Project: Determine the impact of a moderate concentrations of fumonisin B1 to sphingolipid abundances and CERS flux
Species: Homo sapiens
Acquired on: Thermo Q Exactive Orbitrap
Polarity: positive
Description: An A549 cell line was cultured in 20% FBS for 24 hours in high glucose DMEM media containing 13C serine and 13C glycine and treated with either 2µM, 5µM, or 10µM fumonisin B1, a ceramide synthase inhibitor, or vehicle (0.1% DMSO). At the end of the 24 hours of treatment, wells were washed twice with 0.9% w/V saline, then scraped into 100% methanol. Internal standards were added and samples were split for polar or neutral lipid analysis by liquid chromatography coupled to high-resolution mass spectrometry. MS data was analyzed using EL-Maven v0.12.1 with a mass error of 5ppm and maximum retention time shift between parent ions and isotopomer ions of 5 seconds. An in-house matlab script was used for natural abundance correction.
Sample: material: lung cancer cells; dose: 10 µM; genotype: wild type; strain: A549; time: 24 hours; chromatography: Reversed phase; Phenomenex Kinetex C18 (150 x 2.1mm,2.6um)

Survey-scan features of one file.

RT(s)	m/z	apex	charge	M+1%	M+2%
663	708.554	7.6e5	1	58	-
663	838.551	7.5e5	-	-	-
663	1675.101	5.9e5	1	125	-
663	692.334	5.2e5	-	-	-
663	753.540	2.0e5	-	-	-
664	911.552	1.2e6	-	-	-
664	654.258	6.0e5	-	-	-
664	714.543	3.6e5	-	-	-
664	926.817	3.5e5	-	-	-
664	772.301	2.8e5	-	-	-
664	1581.089	2.6e5	1	119	-
664	858.581	2.4e5	-	-	-
664	561.561	2.2e5	-	-	-
664	930.849	1.9e5	-	-	-
664	1724.097	5.6e5	1	105	-
664	790.313	5.5e5	-	-	-
664	776.520	4.3e5	1	39	-
664	864.801	4.3e5	1	53	-
664	662.512	4.0e5	-	-	-
664	1629.096	3.3e5	-	-	-
664	1603.089	3.0e5	1	135	-
664	1765.134	3.0e5	1	94	-
664	976.832	2.1e5	-	-	-
664	549.488	2.1e5	-	-	-
665	1630.102	6.9e5	1	96	44
665	789.575	6.9e5	1	39	-
665	1627.089	4.2e5	-	-	-
665	861.535	4.0e5	-	-	-
665	858.280	3.5e5	-	-	-
665	822.569	2.3e5	-	-	-
665	902.580	2.0e5	-	-	-
666	615.535	1.4e6	1	39	-
666	878.578	1.2e6	1	61	-
666	759.337	8.3e5	1	42	-
666	688.491	8.3e5	-	-	-
666	868.591	6.2e5	1	43	-
666	712.491	4.8e5	-	-	-
666	547.472	3.8e5	-	-	-
666	1760.181	3.7e5	1	109	-
666	686.510	2.7e5	-	-	-
666	738.543	2.4e5	-	-	-
666	892.591	1.0e6	1	43	-
666	820.570	6.8e5	-	-	-
666	1671.145	4.2e5	1	85	43
666	728.296	3.4e5	-	-	-
666	503.431	3.4e5	-	-	-
666	760.201	2.9e5	-	-	-
666	772.548	2.8e5	-	-	-
666	1666.110	2.6e5	1	106	-
666	897.546	2.4e5	-	-	-
666	764.293	2.3e5	-	-	-
666	666.434	2.2e5	-	-	-
666	786.565	2.2e5	-	-	-
667	834.525	5.2e5	1	75	-
667	952.833	5.0e5	-	-	-
667	875.564	4.4e5	-	-	-
667	690.498	3.6e5	-	-	-
667	851.564	3.4e5	-	-	-
667	736.585	2.7e5	-	-	-
667	1545.085	2.3e5	-	-	-
667	1817.162	2.1e5	-	-	-
667	715.575	8.2e5	1	45	-
667	826.559	6.6e5	1	52	-
667	810.525	4.3e5	1	63	-
667	760.265	4.0e5	-	-	-
667	689.495	3.9e5	-	-	-
667	1668.128	3.1e5	1	109	-
667	1729.127	2.7e5	-	-	-
667	713.495	2.6e5	-	-	-
667	1691.114	2.3e5	-	-	-
668	935.562	1.2e6	1	42	-
668	742.538	1.0e6	1	48	-
668	750.564	5.1e5	1	52	-
668	724.320	4.4e5	-	-	-
668	758.286	3.1e5	-	-	-
668	1694.136	2.8e5	-	-	-
668	826.596	2.0e5	-	-	-
668	334.186	1.9e5	-	-	-
668	399.250	1.5e5	-	-	-
668	547.403	2.9e5	-	-	-
668	923.291	2.7e5	-	-	-
668	798.526	2.5e5	-	-	-
668	1594.101	2.5e5	1	78	-
668	819.533	2.1e5	-	-	-
668	355.284	2.0e5	-	-	-
668	1642.105	1.6e5	1	153	-
668	1208.797	1.6e5	-	-	-
669	830.552	1.4e6	1	50	-
669	923.638	1.3e6	1	64	20
669	776.297	1.2e6	1	30	-
669	803.557	1.0e6	-	-	-
669	564.429	1.0e6	1	39	-
669	801.536	7.4e5	-	-	-
669	821.569	4.6e5	-	-	-
669	796.549	3.7e5	1	62	98
669	813.533	3.6e5	-	-	-
669	664.457	2.7e5	-	-	-
669	820.537	2.6e5	-	-	-
669	818.530	2.3e5	-	-	-
669	569.385	2.3e5	-	-	-
